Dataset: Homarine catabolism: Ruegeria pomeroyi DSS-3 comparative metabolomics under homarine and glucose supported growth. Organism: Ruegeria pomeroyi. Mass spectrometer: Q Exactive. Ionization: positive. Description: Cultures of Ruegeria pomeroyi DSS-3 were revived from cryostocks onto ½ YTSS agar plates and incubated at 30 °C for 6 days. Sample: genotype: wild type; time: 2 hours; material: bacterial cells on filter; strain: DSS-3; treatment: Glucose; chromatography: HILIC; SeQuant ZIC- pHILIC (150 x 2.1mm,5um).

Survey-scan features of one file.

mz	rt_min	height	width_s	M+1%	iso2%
200.139	16.90	1.6e4	29	-	-
240.132	16.93	7.8e4	23	-	-
654.225	16.93	4.0e4	13	29	-
165.071	16.93	3.2e4	8	-	-
262.114	16.93	2.8e4	18	-	-
676.207	16.93	2.3e4	13	-	-
168.946	16.94	3.8e4	142	-	-
60.058	16.99	2.0e5	14	-	-
198.950	16.99	2.0e4	50	-	-
186.944	17.02	5.8e4	156	-	-
124.041	17.05	5.9e4	31	-	-
76.076	17.18	1.4e5	37	-	-
352.259	17.18	2.5e4	193	-	-
133.097	17.21	1.0e5	30	-	-
116.071	17.26	7.6e4	40	-	-
86.097	17.26	1.7e4	16	-	-
226.159	17.28	1.6e4	36	-	-
115.087	17.30	2.6e4	38	-	-
158.077	17.31	4.0e4	162	-	-
67.042	17.31	1.8e4	45	-	-
152.092	17.39	3.6e4	41	-	-
216.095	17.44	1.7e4	15	-	-
375.938	17.50	1.7e4	81	-	-
195.974	17.58	2.6e4	95	-	-
228.232	17.60	1.8e4	31	-	-
277.098	17.66	2.6e4	19	-	-
135.067	17.66	2.3e4	8	-	-
60.058	17.68	2.3e5	48	-	-
112.062	17.68	1.9e5	10	-	-
72.081	17.68	1.7e5	12	-	-
95.061	17.68	1.4e5	17	-	-
100.076	17.68	1.3e5	139	-	-
96.045	17.68	1.0e5	14	-	-
70.066	17.68	9.2e4	18	-	-
96.056	17.68	7.8e4	10	-	-
212.074	17.68	6.7e4	24	-	-
123.055	17.68	6.7e4	252	-	-
111.056	17.68	6.6e4	177	-	-
138.091	17.68	6.5e4	319	-	-
97.040	17.68	6.5e4	26	-	-
120.056	17.68	5.8e4	7	-	-
69.045	17.68	4.6e4	12	-	-
85.051	17.68	4.1e4	17	-	-
226.053	17.68	3.8e4	10	-	-
236.072	17.68	3.6e4	28	-	-
107.061	17.68	3.0e4	10	-	-
127.073	17.68	3.0e4	35	-	-
252.045	17.68	2.9e4	26	-	-
137.057	17.68	2.7e4	5	-	-
259.148	17.68	2.6e4	26	-	-
70.041	17.68	2.0e4	14	-	-
144.081	17.68	2.0e4	14	-	-
108.045	17.68	1.7e4	17	-	-
126.078	17.68	1.6e4	16	-	-
84.081	17.70	2.1e4	10	-	-
88.076	17.73	1.2e5	119	-	-
80.050	17.74	1.2e5	98	-	-
86.097	17.74	2.2e4	18	-	-
154.086	17.76	1.6e4	58	-	-
156.077	17.78	1.7e5	213	-	-
95.050	17.78	6.0e4	176	-	-
186.185	17.79	2.1e4	18	-	-
193.159	17.81	2.1e4	242	-	-
105.045	17.81	1.9e4	161	-	-
111.069	17.82	1.5e5	192	-	-
304.937	17.82	2.4e4	128	-	-
61.042	17.82	2.0e4	172	-	-
141.000	17.84	1.2e5	84	-	-
100.113	17.85	8.1e4	100	-	-
474.894	17.89	2.5e4	112	-	-
216.095	17.89	2.2e4	18	-	-
110.072	17.90	8.8e4	211	-	-
457.879	17.93	2.2e4	45	-	-
136.062	17.98	4.7e4	225	-	-
382.877	18.00	1.8e4	48	-	-
400.888	18.06	6.8e4	311	-	-
80.050	18.08	9.6e4	37	-	-
226.936	18.08	1.6e4	130	-	-
101.071	18.11	1.2e5	63	-	-
125.038	18.11	7.8e4	250	-	-
401.887	18.11	2.0e4	82	-	-
270.148	18.13	1.8e4	61	-	-
141.000	18.19	9.3e4	53	-	-
399.891	18.19	1.9e4	35	-	-
124.041	18.22	6.4e4	64	-	-
61.042	18.22	2.0e4	13	-	-
322.910	18.27	3.6e4	280	-	-
123.081	18.35	2.6e4	185	-	-
140.082	18.41	2.8e4	6	-	-
391.961	18.54	5.1e4	211	-	-
61.042	18.59	2.2e4	23	-	-
85.077	18.69	2.2e5	4	-	-
117.066	18.69	2.2e5	4	-	-
115.087	18.69	1.9e5	4	-	-
89.072	18.69	1.9e5	4	-	-
176.139	18.69	1.7e5	4	-	-
102.067	18.69	1.7e5	4	-	-
113.071	18.69	1.6e5	4	-	-
100.087	18.69	1.4e5	4	-	-
179.035	18.69	1.4e5	6	-	-
99.056	18.69	1.4e5	4	-	-
140.082	18.69	1.3e5	4	-	-
129.102	18.69	1.3e5	8	-	-
76.076	18.69	1.2e5	4	-	-
127.087	18.69	1.2e5	4	-	-
112.087	18.69	1.1e5	4	-	-
162.009	18.69	1.0e5	4	-	-
128.082	18.69	1.0e5	4	-	-
100.051	18.69	1.0e5	4	-	-
91.051	18.69	1.0e5	4	-	-
114.067	18.69	9.4e4	4	-	-
126.066	18.69	9.4e4	4	-	-
124.087	18.69	9.3e4	4	-	-
113.108	18.69	8.7e4	4	-	-
99.092	18.69	8.2e4	4	-	-
122.072	18.69	8.2e4	81	-	-
109.076	18.69	7.0e4	4	-	-
152.047	18.69	7.0e4	649	-	-
89.035	18.69	6.6e4	4	-	-
103.051	18.69	5.7e4	4	-	-
117.114	18.69	5.5e4	7	-	-
129.066	18.69	5.4e4	4	-	-
133.097	18.69	5.1e4	5	-	-
119.082	18.69	5.0e4	4	-	-
125.082	18.69	5.0e4	73	-	-
164.007	18.69	4.3e4	5	-	-
136.087	18.69	4.0e4	4	-	-
132.077	18.69	4.0e4	3	-	-
127.050	18.69	3.9e4	4	-	-
150.103	18.69	3.9e4	5	-	-
96.056	18.69	3.8e4	7	-	-
152.082	18.69	3.7e4	4	-	-
85.040	18.69	3.5e4	5	-	-
367.094	18.69	3.2e4	127	-	-
127.062	18.69	3.1e4	8	-	-
142.061	18.69	3.1e4	6	-	-
130.061	18.69	3.0e4	4	-	-
120.091	18.69	2.9e4	5	-	-
180.109	18.69	2.8e4	4	-	-
166.098	18.69	2.6e4	5	-	-
131.118	18.69	2.6e4	32	-	-
154.044	18.69	2.5e4	23	-	-
133.061	18.69	2.4e4	8	-	-
118.062	18.69	2.4e4	5	-	-
72.045	18.69	2.3e4	7	-	-
92.071	18.69	2.1e4	6	-	-
137.082	18.69	2.0e4	16	-	-
80.050	18.71	8.8e4	12	-	-
151.097	18.71	2.0e4	8	-	-
270.129	18.82	1.9e4	26	-	-
61.042	18.83	2.2e4	19	-	-
265.112	18.83	1.9e4	38	-	-
269.125	18.92	1.4e5	67	-	-
124.041	19.05	6.8e4	11	-	-
396.916	19.05	4.7e4	251	-	-
60.058	19.08	2.2e5	11	-	-
141.000	19.21	9.0e4	31	-	-
216.095	19.26	1.9e4	20	-	-
61.042	19.34	2.3e4	32	-	-
97.065	19.34	1.6e4	30	-	-
60.058	19.44	2.0e5	6	-	-
148.116	19.47	2.6e4	29	-	-
191.077	19.50	2.4e4	15	-	-
130.086	19.52	2.0e5	28	-	-
84.081	19.52	5.9e4	31	-	-
169.095	19.55	1.9e4	22	-	-
131.090	19.57	1.7e4	28	-	-
141.000	19.63	8.0e4	18	-	-
84.064	19.73	7.2e4	48	-	-
156.991	19.80	1.7e4	7	-	-
469.938	19.86	2.4e4	71	-	-
140.082	19.91	3.5e4	34	-	-
60.058	19.97	1.9e5	5	-	-
60.058	20.04	2.0e5	8	-	-
125.038	20.08	8.3e4	78	-	-
101.071	20.31	1.5e5	65	-	-
138.105	20.32	1.7e4	8	-	-
150.027	20.39	3.7e4	247	-	-
169.086	20.39	1.7e4	51	-	-
80.050	20.40	1.1e5	114	-	-
138.105	20.42	3.7e4	6	-	-
216.095	20.42	1.9e4	64	-	-
123.055	20.48	5.7e4	69	-	-
138.105	20.48	4.3e4	5	-	-
130.098	20.51	4.6e4	26	-	-
264.101	20.53	2.3e4	26	-	-
75.056	20.55	1.4e5	101	-	-
176.116	20.55	5.8e4	30	-	-
138.105	20.55	5.3e4	4	-	-
122.085	20.55	3.3e4	25	-	-
244.933	20.55	2.5e4	203	-	-
248.123	20.58	1.9e4	21	-	-
177.055	20.61	1.2e5	650	-	-
167.103	20.61	5.5e4	22	-	-
158.092	20.61	3.8e4	28	-	-
229.117	20.61	3.2e4	23	-	-
184.130	20.62	1.0e5	26	-	-
536.165	20.62	1.9e4	50	-	-
74.061	20.64	1.1e5	392	-	-
207.109	20.64	9.9e4	25	-	-
